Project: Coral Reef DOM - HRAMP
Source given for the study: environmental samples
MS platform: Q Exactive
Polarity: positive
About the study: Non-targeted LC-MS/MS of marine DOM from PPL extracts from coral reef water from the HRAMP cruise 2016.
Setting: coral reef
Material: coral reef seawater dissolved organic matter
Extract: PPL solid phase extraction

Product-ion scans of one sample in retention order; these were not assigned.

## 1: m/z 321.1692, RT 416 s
m/z: 87.044; 93.070; 95.085; 107.086; 123.080; 133.101; 137.096; 145.101; 157.101; 159.117; 173.132; 187.112; 197.132; 201.127; 215.143; 243.138; 257.154; 261.148; 275.164; 285.148; 303.158; 321.168
norm. int.: 20; 13; 14; 18; 22; 15; 17; 16; 14; 16; 16; 13; 15; 18; 16; 29; 23; 22; 20; 30; 47; 100

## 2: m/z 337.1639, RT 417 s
m/z: 95.086; 107.085; 109.065; 119.085; 133.101; 145.101; 159.117; 161.097; 171.117; 173.132; 185.133; 213.127; 231.138; 245.154; 259.132; 273.148; 291.159; 301.142; 301.179; 319.153; 319.190; 337.162
norm. int.: 13; 13; 14; 16; 13; 15; 13; 13; 15; 14; 16; 13; 14; 19; 15; 26; 20; 18; 13; 39; 19; 100

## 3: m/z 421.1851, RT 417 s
m/z: 81.070; 93.070; 105.070; 109.065; 119.085; 121.101; 133.101; 157.101; 171.117; 213.128; 255.137; 269.153; 311.162; 315.158; 343.154; 357.169; 357.206; 385.201; 389.156; 403.172; 403.217; 421.182
norm. int.: 12; 9; 11; 10; 10; 11; 11; 11; 12; 10; 9; 10; 11; 10; 9; 13; 9; 9; 18; 22; 16; 100

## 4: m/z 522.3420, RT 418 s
m/z: 81.070; 91.054; 93.070; 95.049; 107.085; 109.065; 110.096; 133.101; 137.059; 153.091; 171.117; 173.096; 416.316; 434.326; 445.183; 447.349; 469.226; 486.323; 487.192; 504.261; 504.331; 522.343
norm. int.: 3; 2; 4; 2; 2; 3; 43; 3; 1; 2; 1; 1; 8; 17; 1; 1; 1; 6; 1; 1; 17; 100

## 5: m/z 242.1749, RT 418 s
m/z: 96.081; 98.096; 114.091; 126.091; 142.086; 147.116; 182.154; 192.138; 210.149; 242.174
norm. int.: 9; 3; 11; 10; 2; 2; 4; 54; 100; 23

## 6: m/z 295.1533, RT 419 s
m/z: 97.029; 107.086; 111.044; 119.085; 121.101; 133.101; 145.102; 157.101; 161.133; 163.111; 171.116; 173.096; 175.112; 189.127; 191.107; 213.127; 217.123; 231.138; 249.148; 259.133; 277.143; 295.152
norm. int.: 23; 27; 28; 28; 71; 24; 24; 24; 33; 24; 22; 30; 36; 33; 43; 30; 38; 83; 36; 52; 63; 100

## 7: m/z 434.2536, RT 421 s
m/z: 98.097; 107.049; 112.112; 193.086; 287.127; 398.234; 416.245; 434.256
norm. int.: 100; 3; 3; 5; 6; 3; 13; 49

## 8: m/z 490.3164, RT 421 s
m/z: 81.034; 81.070; 91.054; 93.070; 105.070; 107.086; 109.065; 110.097; 119.086; 121.101; 122.104; 135.117; 150.128; 416.316; 444.311; 454.296; 462.320; 472.306; 490.316
norm. int.: 2; 3; 2; 5; 2; 2; 2; 79; 2; 4; 3; 2; 3; 9; 2; 2; 2; 36; 100

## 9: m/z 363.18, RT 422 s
m/z: 105.070; 107.086; 119.086; 121.101; 123.080; 133.101; 145.101; 157.102; 161.096; 171.117; 239.143; 271.169; 281.153; 285.148; 299.164; 301.178; 303.158; 317.175; 327.159; 345.170; 345.207; 363.179
norm. int.: 8; 8; 10; 11; 8; 8; 9; 9; 8; 8; 10; 14; 11; 11; 26; 8; 8; 17; 13; 28; 8; 100

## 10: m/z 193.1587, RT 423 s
m/z: 79.055; 81.070; 91.054; 93.070; 95.086; 105.070; 107.086; 109.065; 109.101; 119.086; 121.102; 123.081; 123.117; 133.101; 135.117; 137.096; 147.117; 175.075; 175.148; 193.159
norm. int.: 2; 6; 4; 16; 6; 8; 22; 2; 2; 20; 3; 3; 4; 36; 100; 5; 6; 2; 43; 21

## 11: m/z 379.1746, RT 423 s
m/z: 81.070; 105.070; 107.086; 109.065; 119.085; 133.102; 145.101; 157.101; 175.112; 255.139; 269.153; 273.148; 287.164; 301.143; 315.158; 333.170; 343.154; 343.191; 347.149; 361.164; 361.202; 379.173
norm. int.: 10; 9; 12; 10; 10; 13; 12; 12; 9; 11; 10; 9; 10; 10; 18; 12; 14; 10; 12; 28; 12; 100

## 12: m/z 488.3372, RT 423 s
m/z: 79.054; 81.070; 91.054; 93.070; 95.086; 105.070; 107.086; 109.101; 119.086; 121.101; 123.081; 133.101; 135.117; 159.117; 161.133; 179.143; 264.196; 308.186; 310.201; 444.312; 447.346; 488.338
norm. int.: 3; 4; 5; 20; 2; 16; 20; 2; 31; 100; 3; 16; 34; 3; 24; 2; 7; 6; 15; 5; 2; 84

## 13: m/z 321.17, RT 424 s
m/z: 81.070; 93.070; 105.070; 107.086; 119.086; 133.101; 145.101; 147.117; 157.101; 159.117; 171.117; 215.143; 229.159; 243.138; 257.154; 261.148; 275.164; 285.149; 285.184; 303.158; 303.195; 321.168
norm. int.: 15; 14; 13; 12; 20; 16; 15; 14; 13; 15; 14; 16; 14; 17; 22; 15; 18; 16; 15; 38; 13; 100

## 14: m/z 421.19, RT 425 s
m/z: 93.070; 95.049; 95.086; 105.070; 107.086; 109.065; 119.086; 121.101; 123.080; 145.101; 155.070; 157.101; 159.117; 161.096; 209.132; 357.169; 357.207; 375.181; 385.202; 389.157; 403.166; 403.213
norm. int.: 47; 42; 50; 42; 48; 56; 45; 44; 52; 44; 49; 56; 47; 49; 45; 48; 54; 62; 42; 41; 100; 58

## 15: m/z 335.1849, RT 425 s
m/z: 93.070; 105.070; 107.086; 119.086; 133.101; 145.102; 151.112; 159.117; 171.117; 173.133; 229.123; 243.138; 257.154; 271.133; 271.169; 289.143; 289.179; 299.163; 303.157; 317.138; 317.174; 335.184
norm. int.: 14; 13; 14; 14; 14; 13; 13; 13; 13; 13; 14; 19; 14; 15; 22; 15; 18; 16; 12; 23; 29; 100

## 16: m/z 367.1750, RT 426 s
m/z: 93.070; 95.086; 107.086; 119.086; 133.101; 135.080; 145.101; 159.117; 173.133; 229.123; 243.140; 257.154; 271.132; 285.148; 289.144; 303.158; 307.154; 331.157; 331.191; 349.164; 350.202; 367.172
norm. int.: 27; 25; 29; 27; 30; 25; 28; 31; 29; 30; 29; 27; 26; 28; 26; 42; 28; 35; 34; 44; 25; 100

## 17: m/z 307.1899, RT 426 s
m/z: 95.086; 109.065; 109.101; 119.086; 123.081; 133.101; 145.101; 151.076; 159.117; 185.133; 187.112; 189.127; 201.128; 207.138; 229.123; 231.138; 243.138; 249.148; 271.169; 289.143; 289.179; 307.189
norm. int.: 7; 12; 7; 10; 15; 7; 9; 100; 7; 7; 8; 34; 7; 45; 8; 18; 9; 15; 10; 12; 20; 67

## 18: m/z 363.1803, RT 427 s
m/z: 105.033; 107.086; 119.086; 121.101; 131.086; 145.101; 157.101; 171.117; 199.113; 211.148; 253.159; 257.154; 271.169; 281.153; 285.148; 299.164; 317.174; 327.159; 331.153; 345.169; 345.208; 363.179
norm. int.: 14; 9; 9; 11; 9; 12; 9; 9; 9; 9; 9; 11; 9; 11; 13; 23; 23; 15; 9; 32; 10; 100

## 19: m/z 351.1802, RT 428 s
m/z: 101.060; 107.086; 119.086; 121.102; 145.101; 157.101; 159.117; 171.117; 173.133; 175.112; 231.138; 245.154; 259.169; 269.154; 273.148; 287.164; 305.174; 315.158; 315.195; 333.169; 333.206; 351.178
norm. int.: 100; 12; 13; 13; 10; 11; 11; 14; 12; 9; 9; 10; 14; 10; 10; 29; 13; 17; 10; 28; 12; 65

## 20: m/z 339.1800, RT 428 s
m/z: 93.070; 95.086; 107.085; 109.065; 109.101; 119.086; 121.101; 133.101; 147.117; 151.075; 159.117; 173.096; 175.112; 187.112; 205.123; 229.123; 243.138; 257.153; 275.164; 303.158; 321.169; 339.178
norm. int.: 15; 15; 18; 17; 12; 20; 15; 18; 13; 14; 16; 12; 13; 17; 13; 12; 13; 15; 21; 26; 35; 100

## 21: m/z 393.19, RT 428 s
m/z: 87.044; 95.049; 95.086; 119.086; 133.101; 145.101; 157.101; 159.102; 171.117; 203.107; 255.137; 269.154; 283.168; 297.148; 301.179; 329.175; 347.185; 357.169; 357.207; 361.163; 375.178; 393.190
norm. int.: 8; 7; 8; 8; 8; 7; 10; 10; 7; 8; 8; 7; 7; 8; 7; 13; 7; 13; 7; 12; 20; 100

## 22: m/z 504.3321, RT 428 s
m/z: 81.070; 91.054; 93.070; 95.086; 105.070; 107.086; 109.065; 110.097; 135.080; 161.096; 430.333; 468.310; 476.337; 486.323; 504.333
norm. int.: 3; 2; 5; 2; 2; 2; 2; 72; 2; 2; 6; 2; 2; 24; 100

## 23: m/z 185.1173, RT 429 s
m/z: 79.054; 81.070; 83.049; 83.086; 84.960; 91.054; 93.070; 97.101; 107.086; 109.101; 111.080; 117.070; 123.117; 125.096; 135.081; 143.997; 153.091
norm. int.: 22; 14; 3; 39; 13; 3; 11; 100; 37; 6; 4; 2; 3; 53; 9; 2; 3

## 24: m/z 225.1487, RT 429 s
m/z: 81.070; 85.065; 95.086; 97.065; 99.044; 105.070; 107.086; 109.101; 119.086; 121.101; 123.081; 131.086; 137.096; 147.081; 147.117; 149.096; 161.133; 165.091; 165.128; 189.128; 207.138; 225.148
norm. int.: 9; 9; 11; 7; 8; 10; 21; 100; 13; 21; 9; 7; 6; 6; 25; 29; 9; 8; 16; 15; 26; 39

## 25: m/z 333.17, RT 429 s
m/z: 95.086; 107.086; 119.086; 121.101; 157.101; 159.117; 171.117; 173.133; 185.132; 225.165; 227.144; 241.122; 241.160; 243.174; 259.169; 269.153; 287.164; 297.148; 297.184; 315.158; 315.195; 333.168
norm. int.: 10; 12; 13; 10; 11; 13; 15; 19; 17; 12; 13; 10; 12; 21; 13; 19; 25; 10; 10; 26; 12; 100

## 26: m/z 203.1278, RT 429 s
m/z: 79.055; 81.070; 83.086; 93.070; 97.101; 107.086; 111.080; 125.096; 130.046; 135.081; 139.052; 148.057; 153.091; 157.123; 171.102; 189.112; 203.128
norm. int.: 7; 5; 18; 7; 72; 29; 2; 100; 4; 20; 7; 3; 16; 7; 3; 4; 35

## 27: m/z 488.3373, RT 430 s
m/z: 79.054; 81.070; 91.054; 93.070; 95.086; 105.070; 107.086; 119.086; 121.101; 123.081; 133.101; 135.117; 159.117; 161.133; 179.144; 264.195; 308.187; 310.201; 444.313; 470.327; 488.338
norm. int.: 4; 2; 5; 16; 4; 21; 18; 45; 100; 3; 18; 32; 2; 42; 2; 3; 2; 17; 3; 9; 88

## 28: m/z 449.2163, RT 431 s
m/z: 93.070; 95.049; 105.070; 107.086; 109.065; 119.086; 121.065; 121.101; 123.080; 133.102; 145.101; 147.080; 157.102; 173.096; 185.133; 209.133; 385.202; 413.196; 417.148; 431.205; 447.348; 449.217
norm. int.: 16; 18; 19; 23; 18; 23; 19; 19; 20; 18; 21; 18; 22; 18; 17; 16; 18; 21; 16; 27; 22; 100

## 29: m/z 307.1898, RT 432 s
m/z: 95.086; 109.065; 119.086; 121.101; 123.080; 133.101; 145.101; 151.076; 159.117; 171.117; 187.112; 189.128; 207.138; 215.107; 233.117; 247.169; 249.149; 261.185; 271.170; 289.144; 289.180; 307.190
norm. int.: 6; 11; 7; 6; 14; 9; 10; 100; 7; 6; 7; 32; 48; 6; 9; 9; 6; 6; 7; 7; 23; 41

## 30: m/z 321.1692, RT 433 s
m/z: 93.070; 95.086; 107.086; 119.086; 121.101; 131.086; 133.101; 145.101; 159.117; 171.117; 173.096; 173.133; 187.112; 215.143; 243.138; 247.169; 257.154; 261.149; 275.164; 303.158; 303.195; 321.168
norm. int.: 10; 11; 10; 10; 11; 9; 11; 11; 10; 12; 10; 12; 11; 12; 15; 10; 18; 15; 14; 29; 14; 100

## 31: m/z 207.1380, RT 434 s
m/z: 93.070; 95.086; 99.044; 105.070; 107.086; 109.065; 109.101; 119.086; 121.101; 123.080; 123.117; 133.101; 147.081; 147.117; 149.096; 151.076; 161.133; 165.127; 171.117; 179.143; 189.128; 207.138
norm. int.: 19; 12; 20; 21; 35; 21; 58; 34; 29; 31; 14; 19; 16; 59; 72; 69; 31; 58; 12; 23; 61; 100

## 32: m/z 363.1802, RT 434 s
m/z: 93.070; 95.086; 107.086; 109.065; 119.086; 121.102; 133.101; 145.101; 157.101; 159.117; 161.096; 171.117; 225.128; 257.153; 271.169; 281.154; 285.148; 299.163; 317.175; 327.159; 345.170; 363.178
norm. int.: 9; 12; 10; 9; 12; 11; 9; 9; 10; 9; 9; 10; 10; 11; 13; 12; 11; 23; 28; 17; 31; 100

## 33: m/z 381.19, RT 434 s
m/z: 93.070; 95.085; 107.086; 133.101; 135.080; 145.101; 157.101; 159.117; 171.116; 225.128; 257.155; 271.133; 271.169; 285.148; 299.163; 303.159; 317.175; 335.185; 345.170; 349.165; 363.181; 381.188
norm. int.: 24; 25; 33; 26; 22; 24; 23; 24; 30; 24; 27; 23; 29; 27; 27; 42; 27; 27; 31; 23; 54; 100

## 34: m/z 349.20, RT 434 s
m/z: 81.070; 101.060; 107.086; 119.086; 145.101; 171.117; 173.097; 197.132; 229.123; 239.144; 243.139; 257.154; 271.133; 285.148; 285.184; 303.159; 303.195; 313.143; 313.179; 331.154; 331.191; 349.201
norm. int.: 11; 19; 14; 11; 11; 11; 12; 11; 11; 11; 13; 14; 12; 20; 16; 16; 13; 11; 15; 27; 23; 100

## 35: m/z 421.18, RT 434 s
m/z: 81.070; 95.086; 105.070; 109.065; 109.102; 119.086; 121.101; 133.102; 145.102; 151.076; 157.102; 159.117; 171.118; 173.097; 185.097; 311.165; 357.170; 385.202; 389.158; 403.174; 403.218; 421.184
norm. int.: 9; 12; 11; 10; 11; 14; 9; 14; 9; 10; 11; 9; 9; 10; 9; 11; 9; 11; 9; 14; 17; 100

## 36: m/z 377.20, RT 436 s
m/z: 105.070; 107.086; 111.044; 119.085; 135.080; 145.101; 171.117; 183.117; 229.122; 239.143; 249.146; 257.154; 271.132; 285.149; 299.163; 313.179; 331.153; 331.190; 341.175; 359.147; 359.186; 377.195
norm. int.: 8; 9; 9; 8; 9; 8; 9; 10; 9; 8; 13; 9; 11; 9; 9; 12; 9; 9; 13; 10; 20; 100

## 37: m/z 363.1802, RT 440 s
m/z: 95.086; 105.070; 107.085; 109.065; 119.086; 121.102; 133.101; 145.101; 157.102; 159.117; 171.117; 239.142; 243.138; 257.153; 271.169; 285.148; 299.164; 317.175; 327.159; 345.169; 345.206; 363.179
norm. int.: 7; 7; 13; 7; 9; 10; 8; 7; 10; 7; 9; 9; 8; 8; 13; 10; 18; 11; 12; 26; 11; 100

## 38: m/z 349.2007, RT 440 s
m/z: 81.070; 95.086; 101.060; 105.070; 107.086; 119.086; 121.101; 133.101; 159.117; 171.117; 197.133; 229.123; 243.138; 257.153; 285.148; 285.184; 303.159; 313.143; 313.179; 331.153; 331.190; 349.199
norm. int.: 16; 13; 21; 13; 18; 15; 18; 15; 16; 14; 13; 15; 16; 18; 19; 21; 25; 14; 21; 20; 34; 100

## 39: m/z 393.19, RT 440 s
m/z: 87.044; 93.070; 105.070; 107.086; 109.101; 119.086; 121.101; 157.101; 173.096; 175.112; 201.128; 269.153; 301.142; 311.164; 315.159; 319.188; 329.175; 357.169; 361.164; 375.179; 375.219; 393.188
norm. int.: 11; 9; 11; 13; 11; 10; 10; 11; 14; 11; 9; 12; 9; 10; 11; 15; 16; 14; 13; 21; 11; 100

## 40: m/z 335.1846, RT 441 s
m/z: 93.070; 107.086; 109.065; 119.086; 121.101; 133.102; 145.101; 147.117; 171.118; 173.133; 183.116; 215.143; 229.123; 243.138; 261.147; 271.169; 275.164; 289.180; 299.163; 317.138; 317.174; 335.183
norm. int.: 13; 17; 15; 20; 16; 13; 12; 13; 19; 13; 12; 16; 13; 17; 13; 27; 14; 15; 18; 20; 34; 100

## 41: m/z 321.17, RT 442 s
m/z: 95.086; 105.070; 107.086; 119.086; 121.101; 123.081; 133.101; 159.117; 171.117; 173.132; 201.128; 215.143; 229.159; 243.138; 257.154; 261.148; 275.164; 285.149; 285.185; 303.158; 303.194; 321.168
norm. int.: 13; 13; 16; 15; 11; 12; 14; 13; 12; 14; 12; 15; 13; 17; 23; 33; 18; 11; 15; 33; 15; 100

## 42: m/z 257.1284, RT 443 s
m/z: 95.086; 119.085; 179.107; 184.112; 197.084; 197.133; 200.094; 201.139; 212.107; 212.201; 213.065; 214.108; 227.081; 228.089; 229.098; 229.134; 239.120; 240.102; 241.097; 242.105; 243.090; 257.129
norm. int.: 11; 5; 5; 8; 6; 4; 12; 6; 21; 8; 6; 6; 5; 40; 34; 56; 6; 6; 8; 54; 6; 100

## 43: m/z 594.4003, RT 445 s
m/z: 79.054; 81.070; 83.049; 91.054; 93.070; 95.049; 95.085; 107.086; 109.065; 109.101; 111.044; 119.085; 121.101; 133.101; 137.060; 137.096; 155.071; 159.117; 205.122; 326.234; 576.388; 594.401
norm. int.: 5; 8; 5; 6; 2; 2; 2; 2; 4; 4; 2; 3; 5; 2; 9; 2; 2; 2; 2; 2; 10; 100

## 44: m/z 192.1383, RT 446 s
m/z: 91.054; 100.076; 119.049; 128.019; 192.138
norm. int.: 3; 15; 65; 2; 100

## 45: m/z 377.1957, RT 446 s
m/z: 81.070; 95.086; 107.086; 109.065; 119.086; 123.080; 131.086; 133.101; 145.101; 171.117; 253.123; 267.138; 271.169; 281.153; 313.179; 317.174; 331.191; 341.176; 345.170; 359.147; 359.185; 377.194
norm. int.: 10; 9; 9; 9; 8; 8; 8; 8; 10; 10; 8; 9; 9; 8; 16; 8; 7; 9; 10; 8; 22; 100

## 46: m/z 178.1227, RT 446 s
m/z: 88.022; 91.054; 94.065; 119.049; 122.060; 161.096; 178.123
norm. int.: 1; 10; 1; 33; 4; 3; 100

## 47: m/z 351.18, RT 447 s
m/z: 95.049; 95.085; 105.070; 107.086; 109.102; 119.086; 121.101; 133.102; 159.117; 171.117; 245.154; 255.138; 259.170; 273.148; 287.164; 301.142; 305.173; 315.158; 315.196; 333.169; 333.206; 351.178
norm. int.: 13; 15; 12; 14; 16; 17; 12; 13; 14; 13; 13; 16; 17; 17; 28; 12; 18; 22; 15; 40; 20; 100

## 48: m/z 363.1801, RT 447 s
m/z: 107.086; 119.086; 131.086; 135.080; 145.101; 157.102; 159.117; 171.117; 197.133; 239.143; 253.159; 257.154; 271.169; 281.153; 285.148; 299.164; 317.175; 327.159; 331.152; 345.169; 345.206; 363.178
norm. int.: 9; 10; 9; 8; 8; 8; 10; 9; 9; 9; 8; 8; 15; 9; 13; 22; 14; 16; 8; 34; 8; 100

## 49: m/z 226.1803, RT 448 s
m/z: 79.054; 81.070; 83.086; 93.070; 95.086; 97.065; 97.101; 100.076; 107.086; 109.101; 110.097; 111.081; 121.101; 124.112; 138.128; 163.148; 173.133; 180.175; 181.159; 198.185; 208.170; 226.181
norm. int.: 3; 15; 14; 7; 13; 5; 10; 3; 12; 4; 4; 4; 10; 6; 3; 21; 7; 56; 8; 8; 20; 100

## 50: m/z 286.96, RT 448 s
m/z: 93.070; 95.085; 98.984; 107.085; 119.086; 125.000; 131.085; 157.101; 159.117; 160.977; 162.974; 171.117; 177.091; 185.133; 186.993; 188.990; 222.969; 224.966; 227.144; 241.159; 269.153; 286.958
norm. int.: 3; 3; 100; 2; 3; 74; 3; 3; 3; 63; 31; 3; 3; 3; 8; 4; 28; 57; 3; 3; 5; 53

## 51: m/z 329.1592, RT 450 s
m/z: 81.070; 83.049; 85.065; 95.049; 95.085; 97.065; 105.070; 111.044; 113.060; 115.075; 119.086; 129.055; 131.070; 143.070; 157.102; 161.081; 217.107; 245.102; 283.170; 311.151; 314.176; 329.163
norm. int.: 2; 20; 28; 13; 4; 14; 3; 100; 21; 31; 3; 27; 5; 29; 3; 17; 6; 7; 2; 4; 2; 45

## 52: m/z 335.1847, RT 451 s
m/z: 93.070; 101.060; 105.070; 107.086; 109.101; 119.086; 121.102; 133.101; 145.102; 159.117; 161.096; 171.117; 183.117; 229.123; 257.152; 271.170; 289.179; 299.164; 303.158; 317.138; 317.175; 335.184
norm. int.: 3; 100; 3; 3; 4; 4; 3; 4; 4; 3; 3; 3; 3; 3; 4; 5; 3; 4; 3; 3; 8; 25

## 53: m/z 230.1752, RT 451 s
m/z: 79.054; 81.070; 83.086; 93.070; 95.086; 97.065; 107.086; 109.101; 111.081; 111.117; 121.101; 135.117; 145.101; 152.144; 153.128; 163.112; 170.154; 180.138; 181.123; 198.149
norm. int.: 3; 4; 2; 5; 3; 5; 6; 2; 2; 3; 3; 31; 3; 17; 20; 6; 6; 5; 2; 100

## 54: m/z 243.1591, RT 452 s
m/z: 79.055; 81.070; 83.086; 85.065; 91.054; 93.070; 95.086; 97.101; 105.070; 107.086; 109.065; 109.101; 119.086; 121.101; 123.080; 123.117; 133.101; 151.112; 169.123; 187.133; 193.122; 243.159
norm. int.: 6; 95; 6; 26; 13; 5; 5; 3; 6; 9; 3; 13; 3; 3; 3; 30; 30; 18; 11; 23; 3; 100

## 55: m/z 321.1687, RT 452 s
m/z: 93.070; 95.086; 105.070; 107.085; 109.101; 119.086; 121.101; 133.101; 145.101; 173.133; 183.117; 187.112; 229.123; 243.138; 247.133; 257.154; 261.148; 275.164; 285.185; 303.158; 303.195; 321.168
norm. int.: 10; 10; 9; 10; 9; 13; 11; 12; 10; 9; 9; 10; 9; 13; 9; 20; 9; 14; 9; 27; 9; 100

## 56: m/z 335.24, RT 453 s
m/z: 81.070; 93.070; 95.086; 101.060; 105.070; 107.086; 109.101; 119.086; 121.101; 131.086; 133.101; 145.101; 159.117; 171.117; 173.097; 243.138; 257.154; 271.169; 289.180; 299.164; 317.175; 317.212
norm. int.: 4; 4; 3; 100; 3; 4; 4; 4; 4; 3; 4; 4; 3; 3; 3; 4; 3; 4; 3; 5; 9; 4

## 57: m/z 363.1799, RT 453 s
m/z: 81.070; 95.086; 109.101; 119.086; 121.101; 133.101; 145.101; 157.101; 173.133; 239.143; 253.158; 257.153; 267.137; 271.169; 285.149; 299.164; 303.158; 317.175; 327.159; 345.169; 345.207; 363.178
norm. int.: 9; 11; 10; 9; 10; 9; 12; 9; 9; 10; 9; 9; 9; 11; 11; 18; 10; 16; 9; 29; 10; 100

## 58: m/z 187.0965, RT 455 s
m/z: 81.070; 83.049; 85.029; 85.065; 88.022; 95.086; 101.060; 109.101; 111.044; 123.081; 129.055; 141.091; 145.102; 147.065; 159.117; 169.086; 187.097
norm. int.: 2; 22; 2; 2; 4; 6; 75; 13; 100; 3; 42; 6; 3; 9; 4; 5; 66

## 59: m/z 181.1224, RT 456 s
m/z: 75.044; 79.055; 91.054; 93.070; 105.070; 107.086; 121.101; 131.086; 137.054; 149.096; 163.112; 181.122
norm. int.: 2; 12; 3; 20; 23; 100; 92; 6; 3; 48; 2; 9

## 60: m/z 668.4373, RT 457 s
m/z: 81.070; 88.040; 95.050; 95.086; 107.086; 109.101; 119.086; 121.064; 121.101; 123.116; 139.077; 175.148; 280.192; 281.896; 298.200; 472.721; 628.188; 650.427; 668.439
norm. int.: 2; 20; 3; 4; 4; 2; 4; 3; 10; 4; 2; 4; 6; 3; 6; 2; 2; 13; 100

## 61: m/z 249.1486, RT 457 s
m/z: 83.086; 95.049; 105.070; 107.086; 109.065; 111.081; 119.086; 125.096; 133.101; 137.096; 141.055; 145.101; 153.091; 161.097; 165.091; 171.117; 189.128; 191.107; 203.144; 207.138; 231.138; 249.148
norm. int.: 8; 100; 3; 7; 3; 11; 4; 4; 3; 4; 3; 4; 10; 4; 4; 3; 4; 5; 3; 10; 6; 28

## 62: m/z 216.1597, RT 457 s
m/z: 75.044; 79.055; 81.070; 93.070; 105.070; 107.086; 109.065; 111.044; 121.101; 125.096; 131.086; 139.112; 149.096; 157.027; 167.107; 174.054; 181.123; 198.222; 199.134
norm. int.: 2; 6; 5; 10; 15; 85; 19; 4; 92; 2; 9; 7; 100; 2; 32; 26; 66; 2; 3

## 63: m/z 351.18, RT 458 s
m/z: 81.070; 93.070; 95.086; 105.070; 107.086; 109.101; 119.086; 121.102; 133.101; 171.117; 185.133; 213.128; 231.138; 259.170; 273.149; 287.163; 305.174; 315.159; 315.196; 333.169; 333.206; 351.178
norm. int.: 18; 16; 16; 16; 21; 27; 19; 15; 17; 17; 19; 17; 16; 19; 22; 24; 21; 19; 23; 39; 21; 100
